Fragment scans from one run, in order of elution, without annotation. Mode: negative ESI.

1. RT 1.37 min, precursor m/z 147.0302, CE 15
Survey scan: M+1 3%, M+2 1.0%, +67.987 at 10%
mz,intensity
81.649,100

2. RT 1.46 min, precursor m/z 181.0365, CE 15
mz,intensity
58.907,15
80.050,13
90.927,24
108.045,100
110.034,20
120.007,14
120.045,13
122.025,18
123.007,69
132.069,14
138.055,98
139.067,12
148.042,12
165.157,11
166.014,53
167.177,9
173.089,22
181.034,99

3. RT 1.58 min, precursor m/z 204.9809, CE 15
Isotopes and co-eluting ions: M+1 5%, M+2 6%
mz,intensity
57.930,41
66.902,47
76.918,24
81.036,21
88.065,30
97.031,26
108.021,60
125.023,100
125.027,79
126.029,41
126.147,35
147.066,42
153.022,27
183.116,33
204.985,98

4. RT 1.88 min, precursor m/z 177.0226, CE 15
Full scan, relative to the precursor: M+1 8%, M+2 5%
mz,intensity
74.001,58
134.040,67
134.057,55
134.063,48
136.038,66
160.041,100
163.041,76
164.032,48

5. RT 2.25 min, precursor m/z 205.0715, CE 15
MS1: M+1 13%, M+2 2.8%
mz,intensity
95.014,25
116.050,35
125.021,62
132.044,24
133.030,58
135.047,22
137.060,28
137.064,22
140.076,27
144.044,43
146.024,58
146.060,23
147.033,20
150.032,57
150.053,42
159.032,100
160.042,62
161.022,31
161.048,47
162.054,76
163.057,24
173.026,43
178.051,36
179.112,45
183.066,46
190.026,20

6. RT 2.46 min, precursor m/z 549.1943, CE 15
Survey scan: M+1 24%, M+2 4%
mz,intensity
109.029,27
113.025,41
127.051,36
145.059,100
170.816,32
178.050,39
179.044,20
196.113,22
207.068,36
207.910,21
208.077,32
220.827,21
231.064,33
233.012,23
240.139,20
253.076,39
265.113,22
280.969,31
301.117,21
309.105,71
319.024,34
335.070,25
350.094,26
352.139,28
394.447,23
399.111,24
427.186,21
525.278,32

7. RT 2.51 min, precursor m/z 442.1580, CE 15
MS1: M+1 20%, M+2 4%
mz,intensity
73.031,21
114.029,29
120.042,21
123.043,24
162.055,43
175.070,31
178.050,22
191.073,19
197.008,22
201.112,24
203.001,82
204.917,20
215.006,21
219.063,39
241.052,24
241.118,40
242.013,100
242.123,24
264.976,24
267.122,32
275.110,21
280.997,19
291.111,21
312.011,19
339.161,69
346.975,19
383.188,26
383.196,26

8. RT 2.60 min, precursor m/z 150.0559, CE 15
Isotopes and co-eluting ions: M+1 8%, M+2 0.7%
mz,intensity
135.032,100
136.016,76
150.059,91

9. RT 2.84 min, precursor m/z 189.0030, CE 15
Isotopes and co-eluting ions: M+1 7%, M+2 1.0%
mz,intensity
107.050,100
108.054,85
109.056,7
189.003,7

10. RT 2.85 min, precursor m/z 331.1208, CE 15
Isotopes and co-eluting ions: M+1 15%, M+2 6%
mz,intensity
103.054,7
107.051,39
115.041,9
133.028,8
134.036,11
135.045,6
161.073,5
163.041,4
163.057,6
178.977,9
187.007,12
206.083,9
215.151,6
224.167,6
242.806,7
251.941,8
252.941,5
254.940,6
266.997,13
273.081,12
277.259,4
312.095,8
315.124,5
331.122,100

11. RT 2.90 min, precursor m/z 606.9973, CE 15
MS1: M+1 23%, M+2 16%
mz,intensity
107.050,13
187.007,100
188.010,8
189.002,5
397.002,21
398.004,5

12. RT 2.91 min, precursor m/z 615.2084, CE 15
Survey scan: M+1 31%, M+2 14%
mz,intensity
79.957,5
107.050,17
187.007,100
188.010,7
377.082,13

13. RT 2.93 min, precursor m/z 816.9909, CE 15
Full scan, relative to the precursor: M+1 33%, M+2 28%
mz,intensity
107.049,4
187.007,100
188.011,9
189.004,6
397.001,69
398.004,4
398.997,8

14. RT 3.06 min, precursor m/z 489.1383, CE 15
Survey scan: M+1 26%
mz,intensity
91.121,8
107.052,42
127.053,6
128.035,7
129.021,7
145.061,31
162.057,7
185.056,8
187.006,100
194.007,6
195.065,6
205.078,8
210.995,9
212.001,14
212.081,7
216.072,14
222.072,7
254.091,10
297.120,8
298.109,8
310.067,6
311.054,8
313.115,14
313.203,20
315.139,8
338.154,7
350.727,7
379.014,9

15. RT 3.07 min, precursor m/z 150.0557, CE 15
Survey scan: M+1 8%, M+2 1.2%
mz,intensity
142.661,100

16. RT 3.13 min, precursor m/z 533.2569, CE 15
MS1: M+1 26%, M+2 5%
mz,intensity
72.995,44
100.989,53
137.060,35
154.997,32
169.105,34
191.987,49
193.030,52
207.035,34
220.069,34
221.081,98
245.016,61
259.096,34
267.814,52
277.062,32
288.068,64
293.138,34
295.046,40
314.154,37
339.078,58
356.099,34
363.076,43
383.128,57
397.108,100
397.147,37
398.111,66
450.072,38
454.983,35
493.208,52

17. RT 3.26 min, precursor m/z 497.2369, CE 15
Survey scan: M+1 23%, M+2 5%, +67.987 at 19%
mz,intensity
85.029,52
132.047,33
135.007,42
147.063,30
161.907,31
170.941,33
197.007,35
202.021,25
206.981,44
210.059,38
235.175,39
251.138,33
251.167,32
255.714,53
256.056,33
256.169,60
271.061,30
293.020,27
294.965,27
299.172,27
320.149,50
321.208,100
322.214,51
366.786,33
381.914,26
429.212,66
453.025,32
454.153,28

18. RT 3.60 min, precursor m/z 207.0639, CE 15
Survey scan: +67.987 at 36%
mz,intensity
93.033,34
104.053,35
108.055,50
118.998,39
133.031,20
149.992,24
163.028,100
163.076,47
173.041,23

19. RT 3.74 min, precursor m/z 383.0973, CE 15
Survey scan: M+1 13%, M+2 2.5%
mz,intensity
85.031,83
99.945,30
111.005,33
113.027,92
114.029,68
120.092,31
130.019,48
147.046,32
151.077,50
153.051,41
161.059,51
187.911,31
207.097,64
207.104,100
209.120,47
222.039,32
247.064,58
249.111,53
277.106,32
303.841,30
303.846,51
305.108,37
310.076,40
319.194,30
323.112,59
327.048,38
329.349,29
338.065,30

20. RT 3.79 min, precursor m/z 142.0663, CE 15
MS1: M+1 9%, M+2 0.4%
mz,intensity
116.050,19
142.066,100

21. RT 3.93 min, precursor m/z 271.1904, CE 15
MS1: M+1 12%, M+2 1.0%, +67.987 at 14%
mz,intensity
54.911,25
97.065,36
113.097,72
118.038,25
121.029,75
149.024,100
149.062,25
153.994,69
161.021,66
163.074,64
164.047,77
171.028,72
175.040,41
176.044,38
177.017,48
177.865,23
178.066,38
186.939,57
189.066,26
191.071,89
192.073,30
193.085,67
229.145,36
256.082,31
271.193,48

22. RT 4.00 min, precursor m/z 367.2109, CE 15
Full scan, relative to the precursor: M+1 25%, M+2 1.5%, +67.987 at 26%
mz,intensity
117.073,29
133.063,12
135.047,59
145.027,22
147.998,9
151.113,18
159.063,8
159.890,12
162.065,13
169.032,13
169.126,35
179.070,24
207.099,17
211.114,12
230.040,17
236.036,12
263.069,17
270.111,13
285.187,17
287.096,31
288.086,14
288.121,37
289.114,10
295.919,12
349.009,8
349.030,9
360.345,9
367.211,100

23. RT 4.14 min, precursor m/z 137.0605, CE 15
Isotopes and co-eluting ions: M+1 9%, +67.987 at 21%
mz,intensity
58.681,46
86.419,46
122.477,100

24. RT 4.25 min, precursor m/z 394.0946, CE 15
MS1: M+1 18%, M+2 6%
mz,intensity
72.044,5
110.060,20
117.022,4
121.031,23
135.044,5
137.026,4
151.005,4
161.054,5
175.076,11
192.101,12
193.015,6
194.082,18
194.118,100
195.125,5
197.060,6
201.994,9
203.064,7
209.078,22
219.073,4
222.990,6
259.046,6
265.180,5
271.077,5
314.139,77
315.144,16
316.154,17
394.095,48

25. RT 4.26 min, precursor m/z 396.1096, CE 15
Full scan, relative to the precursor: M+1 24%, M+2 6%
mz,intensity
93.036,4
95.954,4
113.060,5
113.079,5
119.050,6
121.030,5
134.062,6
141.088,4
157.102,4
194.118,91
195.121,21
201.993,17
209.050,4
209.079,32
242.024,5
316.152,26
351.087,5
396.109,100

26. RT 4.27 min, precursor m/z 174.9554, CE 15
mz,intensity
102.973,100

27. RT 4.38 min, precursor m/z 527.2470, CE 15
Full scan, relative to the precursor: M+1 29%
mz,intensity
319.191,100
320.194,20

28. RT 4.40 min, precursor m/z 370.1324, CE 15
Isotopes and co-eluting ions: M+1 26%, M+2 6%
mz,intensity
74.027,7
101.943,21
106.981,5
124.007,13
127.051,5
133.920,6
139.109,7
168.101,6
173.060,4
174.071,7
177.061,5
184.041,12
197.119,4
220.064,100
220.171,9
221.066,7
257.104,7
274.084,5
285.077,12
323.787,4
325.132,7
327.102,8
329.143,5
370.131,80

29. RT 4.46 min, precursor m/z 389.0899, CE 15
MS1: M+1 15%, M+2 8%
mz,intensity
127.052,16
165.017,13
165.052,19
167.034,25
167.147,17
169.123,41
179.033,15
180.041,44
180.045,55
187.070,17
195.064,16
196.073,19
206.898,22
210.019,17
213.109,24
217.087,17
218.989,19
227.863,16
233.116,17
235.098,83
248.101,15
250.111,21
250.120,20
265.147,19
299.960,25
320.151,25
325.798,15
389.092,100

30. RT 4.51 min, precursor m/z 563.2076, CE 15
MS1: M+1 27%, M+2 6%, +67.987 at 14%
mz,intensity
113.023,5
319.190,100
320.193,25
321.195,5
387.175,5
495.223,8
563.210,9

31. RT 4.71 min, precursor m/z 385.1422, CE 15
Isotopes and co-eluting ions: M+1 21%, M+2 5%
mz,intensity
86.064,4
96.960,7
112.986,8
156.080,4
216.174,7
225.869,7
242.154,5
259.180,100
260.184,28
303.169,5
385.141,20

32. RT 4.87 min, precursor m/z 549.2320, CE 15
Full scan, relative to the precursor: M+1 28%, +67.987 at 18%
mz,intensity
345.154,100
346.157,17
347.162,6
368.140,5
413.128,4
413.143,11

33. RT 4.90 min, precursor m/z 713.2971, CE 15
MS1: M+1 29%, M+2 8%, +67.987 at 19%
mz,intensity
345.155,100
346.159,13
713.287,24
713.299,63

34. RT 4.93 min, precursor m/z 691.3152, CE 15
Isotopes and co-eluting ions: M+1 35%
mz,intensity
186.939,12
188.006,16
212.005,33
227.993,18
232.015,10
319.028,16
320.075,17
339.080,17
345.149,100
345.156,54
345.837,14
346.151,10
353.789,13
393.081,14
397.094,16
414.930,21
415.183,18
451.129,10
456.719,21
472.010,10
494.055,10
512.083,11
513.778,19
537.859,15
556.106,11
577.140,13
643.858,11
645.990,15

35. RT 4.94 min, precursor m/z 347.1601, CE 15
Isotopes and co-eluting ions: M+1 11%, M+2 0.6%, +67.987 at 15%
mz,intensity
113.017,30
133.102,31
173.064,69
180.068,31
192.904,100
203.105,26
203.128,44
205.085,91
212.038,48
226.060,61
241.110,48
248.105,72
270.078,30
271.094,54
274.336,50
280.127,54
281.099,28
286.841,43
287.095,33

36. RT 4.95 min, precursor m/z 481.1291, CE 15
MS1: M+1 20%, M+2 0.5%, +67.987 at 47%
mz,intensity
112.078,53
113.027,50
117.033,42
132.005,40
139.037,67
169.051,61
172.914,55
176.012,48
232.004,46
232.954,50
236.095,44
239.079,38
285.741,36
287.059,44
297.012,42
302.895,51
307.152,38
335.136,38
337.226,61
345.159,59
346.166,40
347.175,100
370.893,36
413.021,55
413.140,42
414.148,56
417.054,42
463.148,59

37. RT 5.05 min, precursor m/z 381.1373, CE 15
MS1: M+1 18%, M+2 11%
mz,intensity
96.962,18
112.985,3
125.099,4
161.098,3
176.950,3
178.012,2
189.904,2
192.117,3
193.161,3
200.107,2
200.881,3
205.013,6
205.088,3
205.848,3
207.857,2
211.134,3
220.051,2
269.085,5
269.879,3
270.244,7
276.020,7
298.169,3
314.204,3
315.059,4
315.355,2
319.864,3
368.936,3
381.137,100

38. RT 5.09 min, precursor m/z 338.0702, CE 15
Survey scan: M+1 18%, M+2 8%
mz,intensity
142.094,18
148.899,24
159.047,100
170.003,41
180.982,35
183.013,21
187.078,22
189.069,22
203.904,31
206.849,19
207.949,20
210.072,20
210.078,22
211.087,27
215.038,34
229.873,18
233.858,24
234.117,20
244.037,21
244.058,21
253.146,23
256.101,28
257.078,39
258.113,60
259.113,40
269.179,24
271.047,18
300.805,20

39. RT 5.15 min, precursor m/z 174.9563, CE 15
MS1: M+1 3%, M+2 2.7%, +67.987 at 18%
mz,intensity
173.127,100

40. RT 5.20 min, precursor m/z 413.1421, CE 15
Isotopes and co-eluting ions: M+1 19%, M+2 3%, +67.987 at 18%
mz,intensity
133.015,5
345.156,100
346.161,15
347.162,6
353.202,6

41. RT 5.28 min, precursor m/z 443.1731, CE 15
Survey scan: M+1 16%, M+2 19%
mz,intensity
71.069,3
96.960,16
98.954,3
107.011,3
130.965,5
149.910,2
150.906,3
151.922,3
152.924,2
174.954,12
175.957,2
179.068,2
195.100,3
217.897,3
228.044,5
229.081,2
237.885,4
239.087,6
263.140,2
267.063,9
267.161,4
271.154,3
276.094,2
309.083,5
313.169,2
325.167,3
349.001,3
443.173,100

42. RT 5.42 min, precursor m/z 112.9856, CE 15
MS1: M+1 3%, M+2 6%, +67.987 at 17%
mz,intensity
99.926,100

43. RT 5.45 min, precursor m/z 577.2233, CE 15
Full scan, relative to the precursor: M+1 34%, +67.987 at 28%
mz,intensity
124.077,6
168.944,9
175.025,7
196.974,5
242.871,6
246.918,5
274.074,6
283.234,9
291.085,7
292.115,7
295.126,5
304.910,7
323.130,6
329.871,6
333.204,100
334.052,6
334.214,30
358.094,6
372.825,6
397.854,5
401.108,9
401.195,12
493.319,5
509.233,12
509.908,5
510.239,8
530.981,5
577.227,41

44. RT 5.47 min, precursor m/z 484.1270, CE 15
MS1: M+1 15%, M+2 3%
mz,intensity
135.047,5
188.042,4
237.050,5
254.118,5
261.086,5
272.127,100
273.130,14
484.128,7

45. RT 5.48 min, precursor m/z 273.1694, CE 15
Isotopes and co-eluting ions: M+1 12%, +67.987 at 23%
mz,intensity
73.030,73
111.081,84
127.076,76
129.093,56
178.066,49
188.106,100
191.862,68
194.079,76
195.064,92
208.134,86
228.018,76

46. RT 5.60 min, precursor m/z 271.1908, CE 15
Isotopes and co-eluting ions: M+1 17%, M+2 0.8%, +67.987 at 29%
mz,intensity
97.064,17
98.036,16
115.075,9
115.080,6
127.111,9
129.103,8
137.036,5
137.098,20
141.130,12
145.063,13
150.056,8
155.107,34
161.095,8
163.036,5
170.961,6
176.047,6
187.132,8
211.042,14
245.174,6
255.163,17
271.188,100

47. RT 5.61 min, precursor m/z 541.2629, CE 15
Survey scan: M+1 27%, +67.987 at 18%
mz,intensity
85.029,9
113.025,13
175.023,5
251.103,4
253.123,4
275.098,4
295.138,5
313.223,5
319.052,4
319.094,88
320.100,9
327.926,4
337.235,6
338.240,4
425.250,6
495.127,56
496.127,16
496.138,7
518.110,4
525.269,12
525.277,5
541.262,100

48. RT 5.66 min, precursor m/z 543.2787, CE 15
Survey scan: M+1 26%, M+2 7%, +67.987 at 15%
mz,intensity
113.024,1
149.063,1
163.072,1
175.025,1
183.086,1
197.066,1
262.123,1
285.110,1
296.175,1
301.858,1
319.095,1
320.097,3
321.102,1
321.238,1
337.229,1
337.240,1
339.107,1
407.098,1
422.091,1
446.250,1
461.140,5
462.147,1
465.296,1
465.454,1
483.265,1
496.135,1
503.084,1
543.278,100

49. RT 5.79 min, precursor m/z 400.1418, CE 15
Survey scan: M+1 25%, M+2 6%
mz,intensity
113.023,4
201.092,5
219.102,100
220.104,15
236.128,5
320.186,80
321.189,10
400.142,90

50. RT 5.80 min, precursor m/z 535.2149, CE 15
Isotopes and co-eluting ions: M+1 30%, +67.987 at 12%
mz,intensity
99.860,40
113.024,48
115.001,34
137.062,51
143.017,33
166.054,76
167.018,67
209.056,43
210.775,42
222.072,46
226.243,42
228.081,45
246.002,54
263.134,40
273.181,70
277.111,43
309.017,74
329.177,64
335.824,37
355.819,42
360.120,34
362.122,39
391.662,83
421.027,34
421.176,36
472.297,36
491.021,46
535.216,100

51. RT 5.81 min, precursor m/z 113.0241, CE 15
mz,intensity
99.924,100

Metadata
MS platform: Waters SYNAPT G2-S
